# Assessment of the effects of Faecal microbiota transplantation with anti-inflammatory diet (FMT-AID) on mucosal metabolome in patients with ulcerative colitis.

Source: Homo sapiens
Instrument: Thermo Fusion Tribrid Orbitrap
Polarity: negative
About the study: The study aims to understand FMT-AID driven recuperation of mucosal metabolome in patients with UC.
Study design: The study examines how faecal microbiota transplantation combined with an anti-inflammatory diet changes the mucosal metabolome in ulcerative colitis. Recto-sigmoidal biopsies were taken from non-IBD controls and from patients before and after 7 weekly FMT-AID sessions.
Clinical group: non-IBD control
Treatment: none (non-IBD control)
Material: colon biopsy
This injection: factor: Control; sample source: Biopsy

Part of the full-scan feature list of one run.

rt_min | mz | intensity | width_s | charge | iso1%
9.04 | 253.108 | 6.2e4 | 9 | - | -
9.04 | 207.012 | 4.6e4 | 53 | - | -
9.04 | 207.103 | 4.6e4 | 11 | - | -
9.04 | 431.135 | 4.3e4 | 9 | - | -
9.04 | 185.118 | 4.3e4 | 25 | - | -
9.04 | 272.187 | 3.9e4 | 9 | - | -
9.04 | 287.150 | 3.2e4 | 12 | - | -
9.04 | 209.082 | 2.8e4 | 11 | - | -
9.04 | 483.235 | 2.5e4 | 9 | - | -
9.04 | 241.145 | 2.4e4 | 23 | - | -
9.04 | 479.156 | 1.7e4 | 16 | - | -
9.04 | 498.290 | 1.7e4 | 23 | - | -
9.04 | 299.031 | 1.3e4 | 16 | - | -
9.04 | 309.175 | 1.2e4 | 14 | - | -
9.04 | 295.155 | 1.1e4 | 12 | - | -
9.04 | 568.362 | 1.1e4 | 16 | - | -
9.04 | 167.071 | 8.2e3 | 14 | - | -
9.04 | 365.197 | 7.0e3 | 16 | - | -
9.07 | 504.181 | 8.7e4 | 7 | 1 | 33
9.07 | 365.068 | 7.6e4 | 5 | - | -
9.07 | 179.071 | 4.1e4 | 11 | - | -
9.07 | 286.130 | 4.1e4 | 7 | - | -
9.07 | 640.291 | 3.9e4 | 12 | 1 | 37
9.07 | 435.225 | 3.6e4 | 7 | - | -
9.07 | 480.310 | 3.3e4 | 27 | 1 | 23
9.07 | 197.020 | 3.1e4 | 7 | - | -
9.07 | 478.294 | 2.7e4 | 25 | - | -
9.07 | 492.178 | 1.8e4 | 7 | - | -
9.07 | 299.104 | 1.7e4 | 25 | - | -
9.07 | 379.188 | 1.5e4 | 16 | - | -
9.07 | 341.179 | 1.3e4 | 41 | - | -
9.07 | 208.062 | 1.1e4 | 14 | - | -
9.07 | 438.299 | 1.1e4 | 12 | - | -
9.07 | 526.295 | 1.0e4 | 18 | - | -
9.07 | 285.171 | 9.9e3 | 25 | - | -
9.07 | 245.176 | 9.4e3 | 12 | - | -
9.07 | 268.955 | 8.7e3 | 66 | - | -
9.07 | 201.077 | 7.2e3 | 14 | - | -
9.07 | 213.077 | 6.7e3 | 14 | - | -
9.07 | 355.195 | 6.4e3 | 21 | - | -
9.10 | 464.315 | 8.8e4 | 20 | - | -
9.10 | 110.976 | 5.7e4 | 89 | - | -
9.10 | 436.284 | 4.4e4 | 25 | - | -
9.10 | 417.213 | 3.1e4 | 9 | - | -
9.10 | 385.223 | 2.6e4 | 11 | - | -
9.10 | 281.176 | 2.0e4 | 7 | - | -
9.10 | 166.998 | 1.6e4 | 112 | - | -
9.10 | 553.371 | 1.4e4 | 27 | - | -
9.10 | 804.577 | 1.2e4 | 12 | - | -
9.10 | 524.279 | 1.1e4 | 14 | - | -
9.10 | 297.135 | 1.1e4 | 20 | - | -
9.10 | 125.097 | 1.1e4 | 9 | - | -
9.10 | 142.929 | 8.8e3 | 34 | - | -
9.10 | 197.118 | 8.7e3 | 30 | - | -
9.10 | 237.062 | 8.5e3 | 25 | - | -
9.10 | 155.002 | 7.9e3 | 30 | - | -
9.10 | 339.164 | 6.1e3 | 11 | - | -
9.13 | 271.155 | 5.3e4 | 9 | - | -
9.13 | 289.070 | 4.2e4 | 7 | - | -
9.13 | 90.994 | 4.0e4 | 23 | - | -
9.13 | 204.957 | 3.1e4 | 32 | - | -
9.13 | 244.972 | 2.8e4 | 85 | - | -
9.13 | 235.098 | 2.5e4 | 18 | - | -
9.13 | 273.171 | 2.4e4 | 12 | - | -
9.13 | 345.087 | 2.0e4 | 9 | - | -
9.13 | 267.088 | 1.8e4 | 14 | - | -
9.13 | 237.113 | 1.3e4 | 16 | - | -
9.13 | 369.174 | 8.1e3 | 21 | - | -
9.13 | 136.040 | 6.5e3 | 20 | - | -
9.16 | 173.118 | 8.6e4 | 9 | - | -
9.16 | 417.156 | 3.9e4 | 16 | - | -
9.16 | 419.184 | 3.5e4 | 7 | - | -
9.16 | 281.070 | 2.9e4 | 11 | - | -
9.16 | 250.072 | 2.5e4 | 12 | - | -
9.16 | 625.262 | 2.2e4 | 5 | - | -
9.16 | 218.972 | 1.8e4 | 44 | - | -
9.16 | 237.114 | 1.6e4 | 9 | - | -
9.16 | 449.276 | 1.3e4 | 7 | - | -
9.16 | 255.073 | 1.3e4 | 12 | - | -
9.16 | 114.019 | 9.1e3 | 16 | - | -
9.16 | 393.240 | 9.1e3 | 11 | - | -
9.16 | 91.028 | 8.9e3 | 30 | - | -
9.16 | 90.996 | 8.5e3 | 18 | - | -
9.16 | 118.992 | 6.5e3 | 18 | - | -
9.19 | 157.012 | 8.7e4 | 53 | - | -
9.19 | 225.150 | 4.5e4 | 9 | - | -
9.19 | 291.160 | 4.4e4 | 5 | - | -
9.19 | 383.208 | 4.0e4 | 7 | - | -
9.19 | 199.134 | 1.6e4 | 21 | - | -
9.19 | 269.093 | 1.2e4 | 7 | - | -
9.19 | 225.017 | 1.2e4 | 69 | - | -
9.19 | 112.988 | 9.9e3 | 12 | - | -
9.19 | 145.942 | 9.6e3 | 91 | - | -
9.19 | 172.080 | 8.2e3 | 7 | - | -
9.19 | 122.033 | 8.1e3 | 18 | - | -
9.22 | 297.171 | 4.0e4 | 11 | - | -
9.22 | 91.013 | 3.8e4 | 21 | - | -
9.22 | 294.171 | 2.5e4 | 7 | - | -
9.22 | 248.129 | 2.0e4 | 9 | - | -
9.22 | 126.979 | 1.2e4 | 12 | - | -
9.22 | 240.081 | 6.9e3 | 23 | - | -
9.25 | 251.129 | 6.7e4 | 16 | 1 | 17
9.25 | 310.164 | 6.3e4 | 7 | - | -
9.25 | 249.114 | 5.3e4 | 9 | 1 | 13
9.25 | 315.135 | 1.8e4 | 11 | - | -
9.25 | 116.072 | 1.5e4 | 116 | - | -
9.25 | 221.118 | 1.4e4 | 18 | - | -
9.25 | 431.105 | 1.1e4 | 7 | - | -
9.25 | 141.056 | 8.6e3 | 36 | - | -
9.25 | 201.056 | 8.4e3 | 9 | - | -
9.25 | 205.035 | 8.2e3 | 21 | - | -
9.25 | 335.208 | 7.8e3 | 9 | - | -
9.25 | 201.150 | 7.4e3 | 12 | - | -
9.28 | 158.978 | 6.5e4 | 240 | 1 | 14
9.28 | 146.938 | 5.7e4 | 66 | - | -
9.28 | 226.966 | 4.8e4 | 16 | - | -
9.28 | 411.239 | 2.8e4 | 16 | 1 | 22
9.28 | 189.932 | 2.5e4 | 84 | - | -
9.28 | 431.229 | 2.3e4 | 9 | - | -
9.28 | 307.141 | 1.7e4 | 11 | - | -
9.28 | 437.216 | 1.3e4 | 14 | - | -
9.28 | 399.203 | 1.3e4 | 11 | - | -
9.28 | 288.937 | 1.1e4 | 21 | - | -
9.28 | 166.994 | 9.9e3 | 11 | - | -
9.28 | 188.933 | 9.6e3 | 9 | - | -
9.28 | 357.192 | 8.5e3 | 23 | - | -
9.28 | 130.983 | 7.6e3 | 11 | - | -
9.31 | 209.155 | 8.4e4 | 7 | 1 | 10
9.31 | 272.187 | 2.3e4 | 9 | - | -
9.31 | 281.125 | 1.8e4 | 14 | - | -
9.31 | 327.130 | 1.6e4 | 16 | - | -
9.31 | 102.949 | 1.5e4 | 50 | - | -
9.31 | 451.232 | 1.4e4 | 12 | - | -
9.31 | 325.097 | 1.4e4 | 9 | - | -
9.31 | 359.171 | 1.3e4 | 12 | - | -
9.31 | 353.146 | 1.1e4 | 14 | - | -
9.31 | 389.113 | 1.1e4 | 9 | - | -
9.34 | 177.092 | 3.9e4 | 9 | - | -
9.34 | 179.108 | 1.5e4 | 7 | - | -
9.34 | 337.127 | 9.9e3 | 7 | - | -
9.34 | 279.233 | 7.7e3 | 18 | - | -
9.34 | 89.034 | 7.2e3 | 11 | - | -
9.37 | 419.205 | 5.1e4 | 9 | - | -
9.37 | 241.106 | 2.4e4 | 9 | - | -
9.37 | 209.082 | 2.3e4 | 9 | - | -
9.37 | 457.244 | 2.1e4 | 11 | - | -
9.37 | 409.223 | 1.5e4 | 11 | - | -
9.37 | 165.019 | 1.1e4 | 12 | - | -
9.37 | 112.023 | 9.9e3 | 368 | - | -
9.37 | 283.264 | 9.5e3 | 29 | - | -
9.37 | 180.067 | 9.3e3 | 20 | - | -
9.37 | 208.054 | 8.8e3 | 25 | - | -
9.37 | 376.279 | 8.7e3 | 30 | - | -
9.37 | 202.072 | 7.8e3 | 32 | - | -
9.37 | 329.115 | 7.7e3 | 12 | - | -
9.37 | 412.967 | 6.8e3 | 14 | - | -
9.40 | 382.224 | 5.8e4 | 7 | - | -
9.40 | 658.173 | 3.8e4 | 7 | - | -
9.40 | 473.240 | 3.7e4 | 9 | - | -
9.40 | 327.218 | 2.5e4 | 14 | - | -
9.40 | 370.232 | 2.1e4 | 21 | - | -
9.40 | 235.098 | 2.1e4 | 9 | - | -
9.40 | 345.228 | 1.7e4 | 14 | - | -
9.40 | 133.014 | 1.7e4 | 7 | - | -
9.40 | 146.966 | 1.5e4 | 18 | - | -
9.40 | 162.982 | 1.5e4 | 133 | - | -
9.40 | 248.078 | 1.0e4 | 23 | - | -
9.40 | 347.244 | 9.9e3 | 9 | - | -
9.40 | 91.007 | 7.9e3 | 16 | - | -
9.40 | 301.202 | 7.7e3 | 14 | - | -
9.43 | 247.170 | 5.4e4 | 9 | - | -
9.43 | 513.246 | 5.1e4 | 7 | - | -
9.43 | 383.208 | 4.0e4 | 9 | - | -
9.43 | 293.180 | 2.5e4 | 11 | - | -
9.43 | 421.222 | 1.8e4 | 9 | - | -
9.43 | 393.228 | 1.4e4 | 11 | - | -
9.43 | 317.197 | 1.3e4 | 9 | - | -
9.43 | 301.166 | 1.1e4 | 76 | - | -
9.43 | 329.197 | 9.7e3 | 7 | - | -
9.43 | 297.047 | 8.1e3 | 11 | - | -
9.43 | 271.192 | 7.5e3 | 12 | - | -
9.46 | 227.048 | 9.4e4 | 9 | - | -
9.46 | 311.186 | 8.4e4 | 13 | 1 | 19
9.46 | 403.190 | 7.3e4 | 9 | - | -
9.46 | 241.145 | 5.8e4 | 11 | - | -
9.46 | 795.504 | 5.2e4 | 9 | 1 | 59
9.46 | 420.229 | 5.1e4 | 9 | - | -
9.46 | 499.164 | 4.3e4 | 7 | - | -
9.46 | 229.045 | 3.1e4 | 7 | - | -
9.46 | 173.540 | 2.0e4 | 5 | - | -
9.46 | 233.118 | 1.4e4 | 11 | - | -
9.46 | 839.568 | 1.3e4 | 9 | - | -
9.46 | 358.213 | 1.2e4 | 7 | - | -
9.46 | 467.239 | 1.2e4 | 9 | - | -
9.46 | 318.354 | 1.1e4 | 7 | - | -
9.46 | 182.046 | 9.0e3 | 23 | - | -
9.49 | 191.108 | 6.6e4 | 9 | - | -
9.49 | 421.270 | 3.7e4 | 9 | - | -
9.49 | 105.062 | 3.3e4 | 9 | - | -
9.49 | 105.188 | 1.9e4 | 7 | - | -
9.49 | 105.063 | 1.6e4 | 9 | - | -
9.49 | 105.313 | 1.4e4 | 7 | - | -
9.49 | 326.903 | 9.4e3 | 9 | - | -
9.52 | 298.119 | 7.9e4 | 6 | - | -
9.52 | 207.139 | 2.9e4 | 9 | - | -
9.52 | 223.134 | 2.4e4 | 12 | - | -
9.52 | 472.212 | 2.3e4 | 9 | - | -
9.52 | 252.088 | 2.2e4 | 7 | - | -
9.52 | 421.199 | 1.1e4 | 7 | - | -
9.55 | 211.134 | 6.7e4 | 9 | - | -
9.55 | 785.475 | 3.5e4 | 11 | 1 | 61
9.55 | 315.181 | 3.4e4 | 9 | - | -
9.55 | 700.437 | 3.2e4 | 12 | 1 | 44
9.55 | 686.421 | 2.8e4 | 11 | - | -
9.55 | 640.400 | 2.3e4 | 14 | - | -
9.55 | 672.406 | 1.7e4 | 11 | - | -
9.55 | 493.184 | 1.5e4 | 9 | - | -
9.55 | 714.453 | 1.4e4 | 9 | - | -
9.58 | 195.139 | 8.2e4 | 9 | - | -
9.58 | 227.129 | 7.3e4 | 12 | - | -
9.58 | 220.147 | 6.3e4 | 7 | - | -
9.58 | 377.158 | 6.1e4 | 7 | - | -
9.58 | 209.155 | 4.9e4 | 11 | - | -
9.58 | 287.223 | 4.5e4 | 18 | - | -
9.58 | 249.098 | 4.0e4 | 9 | - | -
9.58 | 407.115 | 3.6e4 | 12 | - | -
9.58 | 323.186 | 3.2e4 | 14 | - | -
9.58 | 255.080 | 2.5e4 | 7 | - | -
9.58 | 310.155 | 2.4e4 | 9 | - | -
9.58 | 267.044 | 2.3e4 | 34 | - | -
9.58 | 504.202 | 1.9e4 | 12 | - | -
9.58 | 259.192 | 1.5e4 | 16 | - | -
9.58 | 409.112 | 1.4e4 | 11 | - | -
9.61 | 210.077 | 6.2e4 | 7 | - | -
9.61 | 293.166 | 5.7e4 | 7 | - | -
9.61 | 311.081 | 4.9e4 | 18 | - | -
9.61 | 371.139 | 4.4e4 | 12 | - | -
9.61 | 310.931 | 4.0e4 | 21 | - | -
9.61 | 378.154 | 3.9e4 | 7 | - | -
9.61 | 202.997 | 3.5e4 | 62 | - | -
9.61 | 347.130 | 3.4e4 | 9 | - | -
9.61 | 356.172 | 3.4e4 | 7 | - | -
9.61 | 217.145 | 2.7e4 | 18 | - | -
9.61 | 393.101 | 2.6e4 | 7 | - | -
9.61 | 337.166 | 2.5e4 | 9 | - | -
9.61 | 372.152 | 2.3e4 | 7 | - | -
9.61 | 281.071 | 1.9e4 | 14 | - | -
9.61 | 378.919 | 1.8e4 | 18 | - | -
9.61 | 299.186 | 1.6e4 | 18 | - | -
9.61 | 399.188 | 1.6e4 | 7 | - | -
9.61 | 356.161 | 1.5e4 | 7 | - | -
9.61 | 328.904 | 1.3e4 | 14 | - | -
9.61 | 145.931 | 1.2e4 | 25 | - | -
9.61 | 392.208 | 1.2e4 | 34 | - | -
9.61 | 315.127 | 1.1e4 | 48 | - | -
9.61 | 134.895 | 1.1e4 | 16 | - | -
9.61 | 224.062 | 9.6e3 | 11 | - | -
9.63 | 232.059 | 8.7e4 | 76 | 2 | 26
9.63 | 325.202 | 6.7e4 | 9 | - | -
9.63 | 339.182 | 5.7e4 | 7 | - | -
9.63 | 221.947 | 5.4e4 | 30 | - | -
9.63 | 280.083 | 5.4e4 | 5 | - | -
9.63 | 415.110 | 3.7e4 | 7 | - | -
9.63 | 552.367 | 3.1e4 | 21 | - | -
9.63 | 530.287 | 2.7e4 | 18 | - | -
9.63 | 316.948 | 2.6e4 | 19 | - | -
9.63 | 244.138 | 2.3e4 | 9 | - | -
9.63 | 235.926 | 2.0e4 | 21 | - | -
9.63 | 279.160 | 1.9e4 | 19 | - | -
9.63 | 260.916 | 1.9e4 | 23 | - | -
9.63 | 481.299 | 1.7e4 | 18 | - | -
9.63 | 329.197 | 1.4e4 | 19 | - | -
9.63 | 239.060 | 1.3e4 | 16 | - | -
9.63 | 198.932 | 1.3e4 | 34 | - | -
9.63 | 532.303 | 1.3e4 | 14 | - | -
9.63 | 287.612 | 1.0e4 | 21 | - | -
9.63 | 233.057 | 9.1e3 | 19 | - | -
9.66 | 169.123 | 6.2e4 | 7 | - | -
9.66 | 248.961 | 6.1e4 | 23 | - | -
9.66 | 401.195 | 4.8e4 | 7 | - | -
9.66 | 101.061 | 2.5e4 | 5 | - | -
9.66 | 246.075 | 2.3e4 | 75 | - | -
9.66 | 231.052 | 2.3e4 | 67 | - | -
9.66 | 102.957 | 2.0e4 | 26 | - | -
9.66 | 397.260 | 1.8e4 | 14 | - | -
9.66 | 309.102 | 1.4e4 | 60 | - | -
9.66 | 164.927 | 1.1e4 | 18 | - | -
9.66 | 546.282 | 1.0e4 | 19 | - | -
9.66 | 806.583 | 1.0e4 | 11 | - | -
9.69 | 173.538 | 5.6e4 | 18 | - | -
9.69 | 343.140 | 5.5e4 | 9 | - | -
9.69 | 379.249 | 4.2e4 | 9 | - | -
9.69 | 91.014 | 3.0e4 | 16 | - | -
9.69 | 224.093 | 2.9e4 | 7 | - | -
9.69 | 267.160 | 2.6e4 | 34 | - | -
9.69 | 498.290 | 2.4e4 | 71 | - | -
9.69 | 307.155 | 2.4e4 | 28 | - | -
9.69 | 179.071 | 2.1e4 | 18 | - | -
9.69 | 437.267 | 2.0e4 | 14 | - | -
9.69 | 451.270 | 2.0e4 | 7 | - | -
9.69 | 281.143 | 1.7e4 | 28 | - | -
9.69 | 540.331 | 1.5e4 | 23 | - | -
9.69 | 498.263 | 1.4e4 | 12 | - | -
9.69 | 377.233 | 1.4e4 | 21 | - | -
9.69 | 529.313 | 1.4e4 | 23 | - | -
9.69 | 518.362 | 1.4e4 | 26 | - | -
9.69 | 341.161 | 1.4e4 | 28 | - | -
9.69 | 239.068 | 1.3e4 | 7 | - | -
9.69 | 854.592 | 1.1e4 | 18 | - | -
9.69 | 621.306 | 9.5e3 | 10 | - | -
9.69 | 148.939 | 8.6e3 | 19 | - | -
9.72 | 413.218 | 7.2e4 | 7 | - | -
9.72 | 207.012 | 5.9e4 | 101 | - | -
9.72 | 227.165 | 4.1e4 | 5 | - | -
9.72 | 399.203 | 3.9e4 | 7 | - | -
9.72 | 331.249 | 3.8e4 | 11 | - | -
9.72 | 295.155 | 2.8e4 | 9 | - | -
9.72 | 307.192 | 2.1e4 | 7 | - | -
9.72 | 438.299 | 2.0e4 | 21 | - | -
9.72 | 430.317 | 1.7e4 | 7 | - | -
9.72 | 295.192 | 1.5e4 | 33 | - | -
9.72 | 704.337 | 1.3e4 | 19 | - | -
9.72 | 525.282 | 1.3e4 | 11 | - | -
9.72 | 601.326 | 1.1e4 | 23 | - | -
9.75 | 229.181 | 2.5e4 | 9 | - | -
9.75 | 172.958 | 2.1e4 | 27 | - | -
9.75 | 381.265 | 2.1e4 | 7 | - | -
9.75 | 266.036 | 1.7e4 | 50 | - | -
9.75 | 218.963 | 1.6e4 | 23 | - | -
9.75 | 302.634 | 1.3e4 | 48 | - | -
9.75 | 527.297 | 1.1e4 | 18 | - | -
9.75 | 100.935 | 1.0e4 | 14 | - | -
9.75 | 135.031 | 9.4e3 | 9 | - | -
9.78 | 435.272 | 4.8e4 | 7 | - | -
9.78 | 387.194 | 2.7e4 | 7 | - | -
9.78 | 435.277 | 2.6e4 | 7 | - | -
9.78 | 476.183 | 2.4e4 | 14 | - | -
9.78 | 273.207 | 1.3e4 | 7 | - | -
9.81 | 249.150 | 9.7e4 | 7 | - | -
9.81 | 535.266 | 7.7e4 | 5 | - | -
9.81 | 349.202 | 5.5e4 | 9 | - | -
9.81 | 213.150 | 5.1e4 | 11 | - | -
9.81 | 108.812 | 2.9e4 | 7 | - | -
9.81 | 362.291 | 1.6e4 | 7 | - | -
9.81 | 225.150 | 9.9e3 | 12 | - | -
9.81 | 477.282 | 9.0e3 | 11 | - | -
9.84 | 568.387 | 2.0e4 | 13 | - | -
9.84 | 197.118 | 1.8e4 | 14 | - | -
9.87 | 426.217 | 6.6e4 | 7 | - | -
9.87 | 311.186 | 6.0e4 | 7 | - | -
9.87 | 222.077 | 4.7e4 | 7 | - | -
9.87 | 464.303 | 3.4e4 | 7 | - | -
9.87 | 453.235 | 3.3e4 | 7 | - | -
9.87 | 267.123 | 3.3e4 | 7 | - | -
9.87 | 506.325 | 3.1e4 | 23 | - | -
9.87 | 417.168 | 2.3e4 | 9 | - | -
9.87 | 518.287 | 2.3e4 | 30 | - | -
9.87 | 654.308 | 2.2e4 | 16 | - | -
9.87 | 291.145 | 2.0e4 | 11 | - | -
9.87 | 193.100 | 1.9e4 | 37 | - | -
9.87 | 453.160 | 1.4e4 | 18 | - | -
9.87 | 273.171 | 1.1e4 | 12 | - | -
9.87 | 88.040 | 8.4e3 | 18 | - | -
9.90 | 241.145 | 9.7e4 | 11 | - | -
9.90 | 387.287 | 7.6e4 | 7 | - | -
9.90 | 558.334 | 6.4e4 | 14 | 1 | 30
9.90 | 451.164 | 3.4e4 | 21 | - | -
9.90 | 431.105 | 3.2e4 | 7 | - | -
9.90 | 508.341 | 2.6e4 | 21 | - | -
9.90 | 432.161 | 1.5e4 | 23 | - | -
9.90 | 640.293 | 1.4e4 | 11 | - | -
9.90 | 585.352 | 1.2e4 | 11 | - | -
9.90 | 301.202 | 9.5e3 | 20 | - | -
9.93 | 473.152 | 5.5e4 | 7 | - | -
9.93 | 283.243 | 2.7e4 | 21 | - | -
9.93 | 258.154 | 2.2e4 | 7 | - | -
9.93 | 281.176 | 2.1e4 | 14 | - | -
9.93 | 269.176 | 1.9e4 | 18 | - | -
9.93 | 826.597 | 1.8e4 | 7 | - | -
9.93 | 427.158 | 1.3e4 | 20 | - | -
9.93 | 631.473 | 1.0e4 | 11 | - | -
9.96 | 475.198 | 9.0e4 | 7 | 1 | 31
9.96 | 173.539 | 6.2e4 | 18 | - | -
9.96 | 343.213 | 2.8e4 | 14 | - | -
9.96 | 678.486 | 2.5e4 | 14 | 1 | 58
9.96 | 361.238 | 2.2e4 | 7 | - | -
9.96 | 455.141 | 2.1e4 | 7 | - | -
9.96 | 91.006 | 1.3e4 | 16 | - | -
9.96 | 315.218 | 1.2e4 | 29 | - | -
9.96 | 213.015 | 1.1e4 | 16 | - | -
9.96 | 448.156 | 9.7e3 | 11 | - | -
9.99 | 395.175 | 2.4e4 | 20 | - | -
9.99 | 449.163 | 1.9e4 | 18 | - | -
9.99 | 300.255 | 1.9e4 | 11 | - | -
9.99 | 338.132 | 1.2e4 | 9 | - | -
10.02 | 351.167 | 5.4e4 | 7 | - | -
10.02 | 480.330 | 5.4e4 | 18 | 1 | 24
10.02 | 433.191 | 4.9e4 | 27 | - | -
10.02 | 303.244 | 3.8e4 | 18 | - | -
10.02 | 303.246 | 1.7e4 | 11 | - | -
